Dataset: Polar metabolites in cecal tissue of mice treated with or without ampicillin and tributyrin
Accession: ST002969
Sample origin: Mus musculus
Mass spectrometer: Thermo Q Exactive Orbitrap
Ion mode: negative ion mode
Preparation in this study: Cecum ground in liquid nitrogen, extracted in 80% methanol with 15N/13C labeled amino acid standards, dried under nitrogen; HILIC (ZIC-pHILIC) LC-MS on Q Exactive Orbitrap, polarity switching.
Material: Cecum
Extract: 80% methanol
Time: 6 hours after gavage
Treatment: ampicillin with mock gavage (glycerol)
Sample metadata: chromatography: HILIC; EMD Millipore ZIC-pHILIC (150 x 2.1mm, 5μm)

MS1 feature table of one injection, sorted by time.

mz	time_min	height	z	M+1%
100.004	11.45	7.0e4	-	-
349.125	11.45	4.1e4	-	-
66.010	11.45	3.8e4	-	-
108.020	11.45	3.3e4	-	-
381.121	11.48	3.3e4	-	-
473.117	11.48	7.8e4	1	20
320.062	11.51	2.3e5	1	12
302.052	11.51	2.3e5	1	14
176.056	11.51	1.2e5	-	-
308.099	11.54	3.1e5	1	14
134.049	11.54	3.0e5	1	12
196.023	11.54	1.2e5	-	-
98.025	11.54	1.0e5	-	-
131.010	11.54	6.0e4	-	-
144.067	11.54	4.8e4	-	-
88.997	11.54	4.1e4	-	-
169.012	11.54	3.6e4	-	-
129.032	11.54	3.4e4	-	-
59.014	11.64	2.4e5	-	-
113.024	11.64	2.3e5	1	6
112.023	11.64	1.3e5	-	-
366.109	11.64	8.8e4	-	-
308.073	11.64	4.1e4	-	-
367.105	11.67	3.8e5	1	13
143.035	11.67	1.1e5	-	-
131.035	11.67	8.7e4	-	-
187.072	11.67	5.2e4	-	-
187.109	11.67	5.1e4	-	-
118.966	11.67	3.5e4	-	-
137.024	11.67	3.5e4	-	-
112.015	11.67	3.4e4	-	-
111.009	11.70	1.7e5	-	-
171.077	11.70	8.3e4	-	-
142.051	11.70	8.2e4	-	-
242.052	11.70	3.7e4	-	-
287.088	11.70	3.4e4	-	-
227.067	11.73	2.5e5	-	-
126.031	11.73	2.3e5	-	-
98.025	11.73	1.6e5	-	-
114.989	11.73	1.3e5	1	15
127.015	11.73	1.2e5	-	-
122.976	11.73	7.9e4	-	-
114.020	11.73	7.4e4	-	-
288.936	11.73	6.4e4	-	-
112.015	11.73	4.1e4	-	-
125.024	11.73	3.9e4	-	-
308.116	11.73	3.6e4	-	-
228.963	11.73	3.5e4	-	-
273.073	11.77	2.0e5	1	14
130.984	11.77	1.7e5	-	-
73.003	11.77	1.2e5	-	-
146.961	11.77	9.2e4	-	-
135.031	11.77	7.4e4	-	-
206.046	11.77	6.8e4	-	-
142.026	11.77	6.1e4	-	-
182.013	11.77	5.0e4	-	-
139.007	11.77	4.9e4	-	-
112.999	11.77	3.4e4	-	-
116.035	11.80	2.4e5	-	-
126.020	11.80	8.3e4	-	-
97.004	11.80	8.3e4	-	-
272.959	11.80	8.3e4	-	-
144.030	11.80	7.9e4	-	-
114.936	11.80	7.6e4	-	-
104.035	11.80	4.8e4	-	-
226.966	11.83	1.9e5	1	14
254.015	11.83	1.5e5	-	-
114.031	11.83	1.1e5	-	-
186.113	11.83	9.0e4	-	-
236.005	11.83	6.0e4	-	-
117.056	11.83	4.7e4	-	-
88.997	11.83	4.4e4	-	-
242.944	11.83	4.0e4	-	-
225.024	11.86	8.8e4	-	-
195.044	11.86	7.7e4	-	-
294.953	11.86	4.5e4	-	-
165.034	11.93	2.6e5	1	5
102.020	11.96	1.4e5	-	-
59.014	11.96	1.1e5	-	-
79.957	11.96	4.3e4	-	-
107.036	11.99	1.8e5	-	-
145.051	11.99	6.7e4	-	-
92.025	11.99	6.0e4	-	-
68.014	11.99	5.4e4	-	-
132.057	11.99	5.2e4	-	-
90.010	11.99	5.1e4	-	-
120.057	11.99	3.9e4	-	-
121.052	11.99	3.8e4	-	-
137.036	12.03	1.3e5	-	-
73.003	12.03	1.3e5	-	-
123.902	12.03	8.2e4	-	-
116.934	12.03	3.6e4	-	-
369.121	12.03	3.3e4	-	-
122.976	12.06	9.4e4	-	-
161.009	12.06	6.2e4	-	-
244.067	12.06	6.1e4	-	-
546.253	12.06	9.4e4	1	22
150.049	12.09	1.7e5	-	-
265.073	12.09	5.6e4	-	-
331.124	12.09	3.9e4	-	-
